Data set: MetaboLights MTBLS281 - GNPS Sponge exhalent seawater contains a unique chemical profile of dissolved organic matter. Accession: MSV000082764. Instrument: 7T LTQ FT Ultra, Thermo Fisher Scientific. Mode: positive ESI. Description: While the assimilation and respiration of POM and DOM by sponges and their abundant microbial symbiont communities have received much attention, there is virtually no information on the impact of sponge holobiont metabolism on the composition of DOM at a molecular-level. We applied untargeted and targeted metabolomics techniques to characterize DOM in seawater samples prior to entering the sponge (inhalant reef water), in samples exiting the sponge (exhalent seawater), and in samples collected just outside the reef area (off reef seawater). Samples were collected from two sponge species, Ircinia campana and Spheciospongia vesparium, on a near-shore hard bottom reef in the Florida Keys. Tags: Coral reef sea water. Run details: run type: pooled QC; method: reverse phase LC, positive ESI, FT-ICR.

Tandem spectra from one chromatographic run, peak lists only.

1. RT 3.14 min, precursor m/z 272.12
254.9974   115 | 254.0778   999 | 244.1187   60 | 236.1592   127 | 230.1140   76 | 229.0936   40 | 228.0324   122 | 226.9847   71 |
225.9852   659 | 212.1454   124 | 209.9300   50 | 207.9920   48

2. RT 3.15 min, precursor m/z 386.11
369.0673   222 | 368.0911   999 | 358.0895   41 | 351.0687   49 | 349.9844   109 | 342.0840   102 | 341.0905   68 | 340.1028   105 |
326.1779   99

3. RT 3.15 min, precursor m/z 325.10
308.0710   131 | 307.0214   999 | 289.0664   94 | 281.0552   148 | 280.1176   81 | 279.0356   164 | 269.1676   229 | 268.1782   387 |
265.0569   60 | 263.1284   69

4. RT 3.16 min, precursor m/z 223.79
214.8434   72 | 207.1140   95 | 206.0540   999 | 205.0280   955 | 196.0277   107 | 195.0406   158 | 194.1163   93 | 181.0239   91 |
180.1073   120 | 179.0134   102 | 178.0887   165 | 176.9753   276 | 166.9815   61 | 166.1559   55 | 165.0193   92 | 164.0846   72 |
163.0490   109 | 162.0949   79 | 161.0849   71 | 150.0592   50 | 148.9808   49 | 124.0084   55

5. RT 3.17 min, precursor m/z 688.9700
672.0967   226 | 671.0779   999 | 670.1281   676 | 653.2866   83 | 652.2993   158 | 645.1176   163 | 644.4596   113 | 643.9121   75 |
641.0869   75 | 634.9380   54 | 627.1285   76 | 626.1820   105 | 603.2056   60 | 600.1412   51 | 587.2156   42 | 582.2242   41 |
501.2398   82 | 474.1304   42 | 331.2333   42

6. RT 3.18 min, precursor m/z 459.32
442.1334   356 | 441.1069   999 | 424.1767   59 | 422.9781   131 | 416.0757   76 | 415.0867   176 | 414.1790   48 | 413.0125   114 |
399.3896   45 | 397.2811   54

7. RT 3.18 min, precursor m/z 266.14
249.1014   75 | 248.1100   999 | 230.0683   50 | 222.1110   120 | 220.0960   180 | 206.0342   50 | 204.1931   47 | 194.0306   128 |
166.0800   68

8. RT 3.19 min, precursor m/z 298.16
281.0778   228 | 280.0606   999 | 279.1347   94 | 270.0470   59 | 262.1211   111 | 254.0840   139 | 253.0984   79 | 252.2067   177 |
238.1874   121 | 236.0624   60 | 234.1736   70 | 165.9088   60

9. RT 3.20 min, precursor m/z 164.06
146.8670   166 | 146.0208   162 | 136.0635   74 | 121.8749   999

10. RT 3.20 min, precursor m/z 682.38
666.1541   67 | 664.9785   155 | 664.0852   999 | 662.2337   71 | 650.7272   48 | 646.0136   142 | 642.7840   66 | 638.1302   55 |
636.3057   68 | 630.6548   68 | 628.9949   131 | 621.1514   81 | 601.9941   54 | 593.4613   64 | 578.1497   78 | 536.5543   95 |
532.4776   46 | 416.8348   61 | 403.0572   42 | 371.0665   47 | 261.0345   98

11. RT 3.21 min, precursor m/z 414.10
397.0916   272 | 396.1539   999 | 395.2259   119 | 379.1279   102 | 378.0616   214 | 371.1863   46 | 370.1757   181 | 368.0725   82 |
354.1472   47

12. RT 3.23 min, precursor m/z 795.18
777.0590   999 | 775.5818   222 | 762.8757   242 | 759.1702   139 | 751.2562   186 | 750.0464   69 | 745.2726   121 | 735.3744   82 |
714.0969   315 | 681.0192   93 | 654.7655   148 | 637.2700   200 | 631.4111   90 | 620.0235   179 | 589.0954   149 | 581.1114   217 |
578.3250   72 | 546.2338   154 | 460.1006   85 | 356.0071   71 | 330.8008   101 | 259.9966   179
